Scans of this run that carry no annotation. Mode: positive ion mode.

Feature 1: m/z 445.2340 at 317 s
vs (over 50%): 371.216	253.125	195.079
s (20 to 50%): 385.253	313.260	311.223	181.092
m (5 to 20%): 427.307	239.101	137.048

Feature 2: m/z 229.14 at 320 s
vs (over 50%): 211.135	169.162	96.092
s (20 to 50%): 183.210	156.123
m (5 to 20%): 212.178	201.243	193.128	155.095	70.025

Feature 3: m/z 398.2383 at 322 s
vs (over 50%): 381.266	380.286
s (20 to 50%): 366.297	353.272	352.297	351.328	297.232
m (5 to 20%): 362.295	335.333	310.314

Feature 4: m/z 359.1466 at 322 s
vs (over 50%): 303.188	302.185	91.054
m (5 to 20%): 105.033
w (up to 5%): 343.224	276.178	275.179	271.152	257.167	140.143

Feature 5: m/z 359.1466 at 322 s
vs (over 50%): 303.201	302.234	267.095	251.084
s (20 to 50%): 341.165	249.060	145.049	127.014	91.095
m (5 to 20%): 97.050

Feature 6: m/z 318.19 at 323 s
vs (over 50%): 301.096
s (20 to 50%): 300.167	283.228	255.096	113.063
m (5 to 20%): 183.064	171.018	157.127	123.102	99.101

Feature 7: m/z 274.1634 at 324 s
vs (over 50%): 259.125
s (20 to 50%): 258.234
m (5 to 20%): 241.252	220.079	131.086
w (up to 5%): 248.267	234.226	218.201	171.089	153.011

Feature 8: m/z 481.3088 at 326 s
vs (over 50%): 464.321	463.371	423.360	405.266	387.276
s (20 to 50%): 421.306	369.277	157.021
m (5 to 20%): 407.260	215.182

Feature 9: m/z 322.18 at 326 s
vs (over 50%): 322.176
s (20 to 50%): 277.190
m (5 to 20%): 304.166	252.164	251.160	221.150	220.107
w (up to 5%): 238.117	222.153	151.072

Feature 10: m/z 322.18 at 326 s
vs (over 50%): 305.151	304.212	277.222	251.254
s (20 to 50%): 287.172	252.180
m (5 to 20%): 221.203	220.164	99.106	97.121

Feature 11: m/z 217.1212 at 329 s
vs (over 50%): 199.200	189.083
s (20 to 50%): 175.092	173.124	161.141	155.120
m (5 to 20%): 159.186	156.148	149.117	147.086

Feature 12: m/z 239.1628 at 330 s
vs (over 50%): 221.131
s (20 to 50%): 203.131	181.103	179.131
m (5 to 20%): 211.143	207.124	193.152	169.081	155.061	123.078

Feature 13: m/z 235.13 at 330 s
vs (over 50%): 235.132	113.059
s (20 to 50%): 217.122
m (5 to 20%): 217.158	217.085	189.127	179.070	175.111	167.070	149.059

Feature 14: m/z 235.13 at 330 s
vs (over 50%): 217.097	113.080
s (20 to 50%): 167.097
m (5 to 20%): 207.122	193.148	189.125	179.108	177.119	175.149	161.163

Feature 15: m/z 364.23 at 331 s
vs (over 50%): 346.263
s (20 to 50%): 347.301
m (5 to 20%): 332.287	319.252	308.200	304.230	294.266	290.254	140.178	113.146

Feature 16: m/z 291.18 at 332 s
vs (over 50%): 221.150
w (up to 5%): 273.184	273.147	163.111	151.072	149.059	139.072	123.080

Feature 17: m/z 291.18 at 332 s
vs (over 50%): 221.125
s (20 to 50%): 273.184	235.075
m (5 to 20%): 274.230	233.138	179.136
w (up to 5%): 255.176	245.201	209.097	163.140

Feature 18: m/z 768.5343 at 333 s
vs (over 50%): 393.309	392.216
s (20 to 50%): 751.553	376.112
m (5 to 20%): 750.550	749.057	741.875	627.669	577.208	394.227

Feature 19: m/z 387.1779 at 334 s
vs (over 50%): 331.176	105.091
s (20 to 50%): 281.052
m (5 to 20%): 369.119	327.232	265.059	263.047	255.108	127.009	119.041

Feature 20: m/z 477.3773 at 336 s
vs (over 50%): 102.109
m (5 to 20%): 460.292	459.256	403.310	377.278	376.332
w (up to 5%): 468.551	419.268	255.117	209.100

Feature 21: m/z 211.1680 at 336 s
vs (over 50%): 211.168	151.111
s (20 to 50%): 193.122	165.163	137.096	127.075	123.116	123.080	109.101	95.085

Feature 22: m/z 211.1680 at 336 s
vs (over 50%): 193.122
s (20 to 50%): 165.181	147.111
m (5 to 20%): 175.168	151.091	149.105	141.096	137.080	127.070	123.123

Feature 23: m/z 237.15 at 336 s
vs (over 50%): 167.067
s (20 to 50%): 219.137	209.080
m (5 to 20%): 219.174	209.150	193.085	181.049	155.067	149.059	139.072

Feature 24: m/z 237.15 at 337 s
vs (over 50%): 219.133
s (20 to 50%): 179.095	167.054
m (5 to 20%): 209.106	201.155	195.210	191.080	177.155	121.080	115.073

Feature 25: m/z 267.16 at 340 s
vs (over 50%): 249.183
s (20 to 50%): 209.143
m (5 to 20%): 231.172	221.172	207.140	169.108	167.108	127.063	123.100	121.149

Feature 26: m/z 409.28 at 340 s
vs (over 50%): 392.248	391.240
s (20 to 50%): 293.282
m (5 to 20%): 364.243	351.274	349.286	336.276	333.291	309.201	292.273

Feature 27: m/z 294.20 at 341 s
vs (over 50%): 277.123	276.113	221.092
m (5 to 20%): 258.257	238.088	236.181	234.065	220.183	210.135	209.127

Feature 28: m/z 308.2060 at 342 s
vs (over 50%): 290.174	207.090
s (20 to 50%): 308.210	291.147	224.114
m (5 to 20%): 250.238	225.159
w (up to 5%): 276.269	272.214	180.071

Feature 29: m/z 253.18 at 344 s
vs (over 50%): 235.146
m (5 to 20%): 221.256	217.177	207.162	195.130	193.130	183.102	123.115
w (up to 5%): 211.177	175.143

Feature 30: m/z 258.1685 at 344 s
vs (over 50%): 223.132	113.059	111.080
s (20 to 50%): 241.143	195.137	176.101
m (5 to 20%): 205.122	177.127
w (up to 5%): 221.151	102.091

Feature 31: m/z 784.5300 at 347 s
vs (over 50%): 767.512	766.657	409.282
s (20 to 50%): 755.289	754.531	408.231	393.395
m (5 to 20%): 749.342	740.731	599.618

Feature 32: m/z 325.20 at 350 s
vs (over 50%): 307.175
s (20 to 50%): 267.128
m (5 to 20%): 293.151	289.186	279.196	265.147	179.109	137.102	123.058	109.053

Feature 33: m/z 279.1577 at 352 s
vs (over 50%): 149.023
s (20 to 50%): 279.156
m (5 to 20%): 261.147	149.059	137.096
w (up to 5%): 261.219	233.152	221.153	163.111	123.080

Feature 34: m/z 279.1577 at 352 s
vs (over 50%): 205.046
s (20 to 50%): 261.194
m (5 to 20%): 243.260	221.204	149.014
w (up to 5%): 279.159	233.100	223.073	219.223	203.088

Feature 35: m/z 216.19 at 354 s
vs (over 50%): 199.187	198.197
s (20 to 50%): 181.183
m (5 to 20%): 189.114	163.184
w (up to 5%): 188.240	170.176	115.149

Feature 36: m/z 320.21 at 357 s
vs (over 50%): 303.167	302.219
s (20 to 50%): 227.118	195.058	99.053
m (5 to 20%): 284.986	157.111	125.111	123.165	97.077

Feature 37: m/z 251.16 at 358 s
vs (over 50%): 233.175
s (20 to 50%): 209.162	123.094
m (5 to 20%): 215.143	205.185	193.186	191.242	187.174	167.116	149.090

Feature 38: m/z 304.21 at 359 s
vs (over 50%): 277.180	234.154
s (20 to 50%): 233.150
m (5 to 20%): 276.178	182.117	132.101
w (up to 5%): 286.217	286.178	219.131	149.059

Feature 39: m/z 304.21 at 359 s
vs (over 50%): 287.115	286.176
s (20 to 50%): 277.204	269.188	234.151	233.143	211.207
m (5 to 20%): 237.163	169.117	113.152

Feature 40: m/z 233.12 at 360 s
vs (over 50%): 215.128	205.131	187.116
m (5 to 20%): 191.163	189.114	177.203	175.203	149.073	135.069	111.034

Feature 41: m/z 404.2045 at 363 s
vs (over 50%): 387.228	359.165
m (5 to 20%): 386.445	376.320	341.186
w (up to 5%): 385.121	369.343	266.958	253.161	250.995

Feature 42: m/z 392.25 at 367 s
vs (over 50%): 308.195
s (20 to 50%): 392.253	374.242
w (up to 5%): 292.201	290.184	224.139	207.112

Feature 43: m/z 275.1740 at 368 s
vs (over 50%): 275.176
m (5 to 20%): 257.138	219.115	153.074
w (up to 5%): 258.142	247.276	233.159	229.234	217.169	149.121

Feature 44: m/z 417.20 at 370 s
vs (over 50%): 399.219
s (20 to 50%): 400.326
m (5 to 20%): 385.267	382.226	372.373	361.302	359.394	357.432	354.332	265.245

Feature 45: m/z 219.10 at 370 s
vs (over 50%): 219.098
s (20 to 50%): 201.091	173.095	149.059
m (5 to 20%): 201.127	192.101	191.106	191.070	145.064	135.080

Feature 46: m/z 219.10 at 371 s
vs (over 50%): 201.122
s (20 to 50%): 191.122	177.111
m (5 to 20%): 192.100	173.079	163.073	161.128	159.089	149.075	135.076

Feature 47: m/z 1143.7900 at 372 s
vs (over 50%): 1125.564	1107.711	1045.898	1036.600
s (20 to 50%): 1126.966	1083.662	1081.197	964.709	896.075	539.151

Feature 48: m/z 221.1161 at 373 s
vs (over 50%): 221.117
s (20 to 50%): 193.122	165.054	99.043
m (5 to 20%): 203.106	193.085	179.106	175.111	149.059	137.059

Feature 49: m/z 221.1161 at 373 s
vs (over 50%): 203.184	99.056
s (20 to 50%): 165.096
m (5 to 20%): 193.185	179.156	175.213	163.194	149.135
w (up to 5%): 161.113	151.146

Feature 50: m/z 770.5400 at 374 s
vs (over 50%): 753.520	395.313	394.353	393.347
s (20 to 50%): 762.377	752.522	741.282	740.045
m (5 to 20%): 398.230	379.278

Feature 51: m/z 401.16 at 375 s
vs (over 50%): 383.207	265.131
m (5 to 20%): 119.056
w (up to 5%): 384.241	365.327	341.261	300.195	299.231	129.044	105.115

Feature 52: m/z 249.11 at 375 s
vs (over 50%): 231.126	149.068
s (20 to 50%): 221.145	203.139	189.094	127.064
m (5 to 20%): 193.193	179.203	175.114	99.075

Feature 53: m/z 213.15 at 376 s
vs (over 50%): 195.155
s (20 to 50%): 167.109
m (5 to 20%): 185.064	177.157	153.025
w (up to 5%): 196.144	157.094	155.109	123.107	111.102

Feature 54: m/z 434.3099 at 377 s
vs (over 50%): 376.258
s (20 to 50%): 434.310
m (5 to 20%): 389.095	366.144	364.291	298.766	221.225	162.892	100.917	97.065

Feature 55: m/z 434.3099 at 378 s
vs (over 50%): 376.293
s (20 to 50%): 417.241	416.294	389.280
m (5 to 20%): 402.273	399.356	388.237	350.300	165.214	123.129

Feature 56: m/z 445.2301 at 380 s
vs (over 50%): 427.175	371.241	329.187	255.076
s (20 to 50%): 429.216	428.267	385.259	313.184	269.160	239.178

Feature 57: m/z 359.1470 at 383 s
vs (over 50%): 251.069
s (20 to 50%): 341.138	267.079	249.039	127.004	91.098
m (5 to 20%): 303.209	231.041	145.014	97.027

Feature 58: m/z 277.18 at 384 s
vs (over 50%): 259.168	221.077
m (5 to 20%): 249.129	231.139	219.131	217.244	203.092	155.084	149.072	137.050

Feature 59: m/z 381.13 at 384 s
vs (over 50%): 363.249	310.195
s (20 to 50%): 336.284	321.227	311.193	309.207
m (5 to 20%): 345.227	335.212	265.143	228.142

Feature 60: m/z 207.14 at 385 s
vs (over 50%): 189.135
s (20 to 50%): 149.081
m (5 to 20%): 179.164	165.107	163.168	151.080	147.115	123.093	121.070	56.999

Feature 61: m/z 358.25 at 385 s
vs (over 50%): 358.247	302.185
w (up to 5%): 336.704	313.734	311.716	282.812	123.974	113.060

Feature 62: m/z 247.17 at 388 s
vs (over 50%): 229.168
s (20 to 50%): 219.128	201.098	191.106	189.121
m (5 to 20%): 205.138	203.128	187.151	173.092	149.050

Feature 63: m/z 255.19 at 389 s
vs (over 50%): 237.232
s (20 to 50%): 195.171
m (5 to 20%): 238.193	227.163	219.179	209.182	191.207	154.105	123.108	113.083

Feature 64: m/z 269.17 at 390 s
vs (over 50%): 251.207
s (20 to 50%): 233.190
m (5 to 20%): 237.197	223.197	209.150	195.142	138.136	127.151	123.112	109.119

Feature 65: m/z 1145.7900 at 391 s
vs (over 50%): 1128.792	1127.766	1115.656	602.278
s (20 to 50%): 1085.722	1058.987	1017.639	1008.437	959.724	500.305

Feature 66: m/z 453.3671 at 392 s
vs (over 50%): 435.359	210.147
s (20 to 50%): 436.355	408.252	244.178	227.204	226.173
m (5 to 20%): 417.356
w (up to 5%): 418.441	208.231

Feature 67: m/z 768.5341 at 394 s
vs (over 50%): 393.310	392.359
s (20 to 50%): 751.562	376.302
m (5 to 20%): 750.595	394.157	391.280	377.306	292.275
w (up to 5%): 375.356

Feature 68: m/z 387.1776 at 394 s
vs (over 50%): 331.114	105.075
s (20 to 50%): 281.062
m (5 to 20%): 369.178	265.092	263.082	127.024	119.056
w (up to 5%): 233.137	145.078

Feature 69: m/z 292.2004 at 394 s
vs (over 50%): 275.195	274.184	209.140
s (20 to 50%): 236.154	210.182
m (5 to 20%): 235.179	232.145	221.122	219.202	131.037

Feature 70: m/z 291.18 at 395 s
vs (over 50%): 273.140	235.032
s (20 to 50%): 179.073
m (5 to 20%): 291.176	255.196	233.115	221.114	209.224	169.172	149.091

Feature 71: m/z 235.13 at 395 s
vs (over 50%): 235.133	217.122	113.059
s (20 to 50%): 189.127	167.070	149.059
m (5 to 20%): 202.122	179.070	175.111	119.048

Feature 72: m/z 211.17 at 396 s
vs (over 50%): 193.116	165.166
s (20 to 50%): 123.110	109.103
m (5 to 20%): 175.137	147.132	141.081	137.073	127.092	97.122

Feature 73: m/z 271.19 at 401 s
vs (over 50%): 253.160
s (20 to 50%): 235.151	225.143
m (5 to 20%): 254.252	243.196	215.200	197.103	183.222	171.144	113.084

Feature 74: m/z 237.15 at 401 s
vs (over 50%): 219.138
m (5 to 20%): 209.052	193.103	191.193	179.128	177.169	121.080	115.069
w (up to 5%): 195.111	181.184

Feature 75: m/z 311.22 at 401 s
vs (over 50%): 195.137
s (20 to 50%): 311.218	293.210	283.168
m (5 to 20%): 293.246	275.200	149.059	123.116	123.080	109.100

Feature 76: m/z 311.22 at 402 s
vs (over 50%): 293.212
s (20 to 50%): 195.110
m (5 to 20%): 283.193	275.239	265.178	253.176	251.162	237.299	193.119	123.119

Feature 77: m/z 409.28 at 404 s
vs (over 50%): 392.234
m (5 to 20%): 391.369	293.179	292.234
w (up to 5%): 392.936	390.445	349.271	335.201	333.244	309.248

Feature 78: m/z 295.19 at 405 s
vs (over 50%): 277.200
m (5 to 20%): 278.135	259.238	249.168	237.214	222.119	221.070	159.176	149.134	123.087

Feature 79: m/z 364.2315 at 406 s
vs (over 50%): 346.293
m (5 to 20%): 347.353
w (up to 5%): 332.319	319.288	318.262	308.255	306.317	304.370	280.185	99.098

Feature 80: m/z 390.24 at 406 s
vs (over 50%): 390.239	306.180
w (up to 5%): 372.226	362.242	307.164	223.107	222.123	106.073	105.069

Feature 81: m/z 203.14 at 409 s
vs (over 50%): 155.084	74.108
s (20 to 50%): 185.124	175.139	161.188
m (5 to 20%): 170.167	147.125	145.128	140.129	133.167

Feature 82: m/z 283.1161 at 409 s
vs (over 50%): 265.156
s (20 to 50%): 239.211
m (5 to 20%): 247.160	237.180	181.137	119.070
w (up to 5%): 147.169	137.107	129.082	111.085

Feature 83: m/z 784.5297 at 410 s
vs (over 50%): 409.312
s (20 to 50%): 767.522	755.011	408.301	377.434
m (5 to 20%): 766.606	749.025	407.488	393.219	376.306

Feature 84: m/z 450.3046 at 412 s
vs (over 50%): 433.328	432.228	392.264
s (20 to 50%): 377.226	376.249
m (5 to 20%): 405.307	399.188	394.164	374.345	366.302

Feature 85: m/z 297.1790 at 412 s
vs (over 50%): 279.253	196.117
m (5 to 20%): 280.289	261.241	253.223	251.253
w (up to 5%): 233.219	227.145	224.259	175.120

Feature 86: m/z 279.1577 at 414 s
vs (over 50%): 205.018
m (5 to 20%): 261.169	149.034
w (up to 5%): 243.307	233.197	223.199	221.237	219.155	203.096	123.143

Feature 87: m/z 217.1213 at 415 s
vs (over 50%): 199.075	189.229
s (20 to 50%): 175.184	173.218	161.050	149.055
m (5 to 20%): 159.114	147.184	135.125	133.128

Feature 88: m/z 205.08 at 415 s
vs (over 50%): 187.110	149.141
s (20 to 50%): 177.126	163.129	147.109	135.119
m (5 to 20%): 161.167	137.037	123.106	121.099

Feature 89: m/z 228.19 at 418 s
vs (over 50%): 211.153	193.166
s (20 to 50%): 175.177
m (5 to 20%): 210.199
w (up to 5%): 151.161	141.141	129.083	127.166	97.118	83.034

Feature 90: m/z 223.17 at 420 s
vs (over 50%): 205.205
s (20 to 50%): 165.151
m (5 to 20%): 191.176	187.153	177.175	167.118	163.153	153.113	149.127	147.125

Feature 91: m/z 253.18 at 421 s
vs (over 50%): 235.171
s (20 to 50%): 217.153
m (5 to 20%): 207.187	197.114	195.130	193.142	179.090	177.088	175.161	123.137

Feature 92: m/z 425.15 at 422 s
vs (over 50%): 408.243
s (20 to 50%): 407.357
m (5 to 20%): 390.244	379.306	365.180	351.233	341.234
w (up to 5%): 406.456	389.348	323.152

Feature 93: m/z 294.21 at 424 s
vs (over 50%): 294.207	277.172	221.114
s (20 to 50%): 276.197
m (5 to 20%): 258.128	238.086	210.135	209.130
w (up to 5%): 220.138	182.117

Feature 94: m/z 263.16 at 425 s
vs (over 50%): 245.148
s (20 to 50%): 217.173	149.085	141.087
m (5 to 20%): 235.164	205.151	201.191	189.132	177.129	123.123

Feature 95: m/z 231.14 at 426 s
vs (over 50%): 203.122	189.136	175.125
s (20 to 50%): 213.170	187.126	149.120	135.100	109.087
m (5 to 20%): 173.168	161.148

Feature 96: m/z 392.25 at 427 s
vs (over 50%): 308.196
s (20 to 50%): 392.253	374.242
w (up to 5%): 290.184	224.139	207.112

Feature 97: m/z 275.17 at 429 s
vs (over 50%): 257.194	219.106
s (20 to 50%): 153.081
m (5 to 20%): 247.164	233.278	231.167	229.165	217.111	215.161	149.034

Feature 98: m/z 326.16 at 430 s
vs (over 50%): 308.264
s (20 to 50%): 309.246	307.300	243.065
m (5 to 20%): 294.190	284.194	281.238	280.227	268.252	267.275

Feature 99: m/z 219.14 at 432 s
vs (over 50%): 201.184
s (20 to 50%): 177.157	149.097	135.108
m (5 to 20%): 192.148	191.090	175.201	173.201	163.163	161.126

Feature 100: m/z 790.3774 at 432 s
vs (over 50%): 605.548
m (5 to 20%): 415.241	414.235	399.243	398.239	352.282	267.267	265.252	95.085
w (up to 5%): 97.101

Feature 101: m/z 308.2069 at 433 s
vs (over 50%): 290.206	207.109
s (20 to 50%): 291.159	224.147
m (5 to 20%): 272.264	225.169	208.155
w (up to 5%): 252.171	250.184	248.251

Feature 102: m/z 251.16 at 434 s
vs (over 50%): 233.186
s (20 to 50%): 123.066
m (5 to 20%): 215.174	209.111	205.143	195.181	191.169	181.149	175.167	149.091

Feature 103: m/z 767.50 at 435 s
vs (over 50%): 392.264
m (5 to 20%): 750.418	749.437	391.385	376.282	374.312
w (up to 5%): 737.423	732.525	648.491	393.128

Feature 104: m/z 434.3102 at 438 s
vs (over 50%): 389.232	376.297
s (20 to 50%): 417.360	416.383
m (5 to 20%): 415.414	399.314	392.284	388.190	374.440	371.210

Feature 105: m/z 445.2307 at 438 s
vs (over 50%): 429.146	427.304
s (20 to 50%): 428.342	387.363	385.230	371.325	253.188
m (5 to 20%): 409.455	369.341	303.208

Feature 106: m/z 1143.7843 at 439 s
vs (over 50%): 1126.818
s (20 to 50%): 1113.731	1107.701	985.914	531.461
m (5 to 20%): 1099.843	869.792	866.375	801.693	334.958

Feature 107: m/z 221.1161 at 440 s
vs (over 50%): 221.117	165.054
s (20 to 50%): 203.106	193.122	193.085	179.106	137.059
m (5 to 20%): 175.111	151.111	125.059

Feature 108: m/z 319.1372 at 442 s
vs (over 50%): 273.087
m (5 to 20%): 301.213	277.209	249.209	221.127
w (up to 5%): 302.191	261.314	251.139	213.123	149.164

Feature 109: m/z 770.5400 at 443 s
vs (over 50%): 753.444	395.258
s (20 to 50%): 762.047	752.520	740.574	394.300	393.295
m (5 to 20%): 735.618	718.170	379.401

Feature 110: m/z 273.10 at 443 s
vs (over 50%): 213.099
m (5 to 20%): 255.160	245.127	231.162	203.097
w (up to 5%): 256.177	229.126	217.234	215.200	157.091

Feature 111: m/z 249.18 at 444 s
vs (over 50%): 231.170	127.059
m (5 to 20%): 221.159	203.173	193.168	189.164	179.099	175.128	149.063	135.056

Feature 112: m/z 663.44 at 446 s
vs (over 50%): 646.446	603.430
s (20 to 50%): 607.427
w (up to 5%): 647.530	551.339

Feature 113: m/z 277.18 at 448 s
vs (over 50%): 259.175	221.125
m (5 to 20%): 249.173	219.200	217.139	165.074	155.121	149.053
w (up to 5%): 203.155	137.162

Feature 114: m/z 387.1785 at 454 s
vs (over 50%): 105.117
s (20 to 50%): 281.043
m (5 to 20%): 331.192	265.074	263.154	127.025	119.008
w (up to 5%): 369.255	233.103	145.023

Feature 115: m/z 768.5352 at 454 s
vs (over 50%): 752.783	394.376	393.326
s (20 to 50%): 751.953	392.310	378.345	376.358
m (5 to 20%): 761.140	740.409	734.759

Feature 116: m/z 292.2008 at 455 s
vs (over 50%): 275.150	274.211	209.124
s (20 to 50%): 236.121	221.212	210.167
m (5 to 20%): 273.292	235.202	179.175	169.140

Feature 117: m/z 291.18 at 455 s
vs (over 50%): 273.179	235.074
m (5 to 20%): 245.157	233.182	231.073	221.174	209.123	179.039	169.126	149.182

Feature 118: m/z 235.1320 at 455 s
vs (over 50%): 235.133	217.122	167.070	149.059	113.059
s (20 to 50%): 189.127	179.070	165.091	161.096	95.049

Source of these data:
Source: Homo sapiens
Acquired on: LTQ Orbitrap Velos
Study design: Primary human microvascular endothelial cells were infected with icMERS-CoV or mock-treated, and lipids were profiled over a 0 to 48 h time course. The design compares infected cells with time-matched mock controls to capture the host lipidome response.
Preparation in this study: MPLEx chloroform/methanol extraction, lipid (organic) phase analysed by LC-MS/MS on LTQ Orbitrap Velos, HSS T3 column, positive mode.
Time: 24 h
Material: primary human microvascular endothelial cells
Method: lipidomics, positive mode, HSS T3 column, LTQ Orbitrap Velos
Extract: MPLEx chloroform phase (lipids)
Treatment: mock infection
Project: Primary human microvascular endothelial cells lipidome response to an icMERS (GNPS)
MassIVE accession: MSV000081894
